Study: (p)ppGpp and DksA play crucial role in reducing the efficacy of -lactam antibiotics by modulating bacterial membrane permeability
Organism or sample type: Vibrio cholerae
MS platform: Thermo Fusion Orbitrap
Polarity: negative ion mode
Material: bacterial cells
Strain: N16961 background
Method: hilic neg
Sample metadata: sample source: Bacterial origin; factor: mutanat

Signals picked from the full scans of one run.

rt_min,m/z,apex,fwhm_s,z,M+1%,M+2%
2.77,336.1585,3.8e4,7,-,-,-
2.77,302.1724,2.9e4,7,-,-,-
2.77,146.0821,1.8e4,7,-,-,-
2.77,170.0458,5.8e3,9,-,-,-
2.80,176.0564,5.8e4,7,-,-,-
2.80,142.0508,5.4e4,9,-,-,-
2.80,187.1087,5.1e4,7,-,-,-
2.80,161.0454,4.8e4,30,-,-,-
2.80,147.0298,4.6e4,7,-,-,-
2.80,444.2466,4.1e4,7,-,-,-
2.80,288.1567,3.6e4,9,-,-,-
2.80,215.1038,3.1e4,7,-,-,-
2.80,193.0717,2.6e4,7,-,-,-
2.80,192.0336,2.3e4,9,-,-,-
2.80,200.0565,2.3e4,7,-,-,-
2.80,318.1673,2.3e4,5,-,-,-
2.80,272.1618,2.0e4,5,-,-,-
2.80,185.0222,2.0e4,25,-,-,-
2.80,144.0301,2.0e4,12,-,-,-
2.80,175.0611,1.5e4,28,-,-,-
2.80,126.0195,1.5e4,11,-,-,-
2.80,156.0665,1.2e4,11,-,-,-
2.80,143.0349,1.0e4,39,-,-,-
2.80,199.0976,7.8e3,18,-,-,-
2.80,112.0402,7.5e3,28,-,-,-
2.80,82.0296,6.3e3,11,-,-,-
2.80,155.0712,5.6e3,32,-,-,-
2.83,301.1407,5.8e4,7,-,-,-
2.83,256.9909,5.5e4,7,-,-,-
2.83,266.0897,4.7e4,28,-,-,-
2.83,205.0653,4.4e4,7,-,-,-
2.83,274.1411,4.4e4,7,-,-,-
2.83,213.9850,4.3e4,9,-,-,-
2.83,171.0662,3.6e4,9,-,-,-
2.83,244.1304,3.5e4,7,-,-,-
2.83,208.9858,3.2e4,7,-,-,-
2.83,189.0404,3.1e4,9,-,-,-
2.83,185.0455,2.9e4,7,-,-,-
2.83,129.0192,2.8e4,11,-,-,-
2.83,148.0072,2.7e4,7,-,-,-
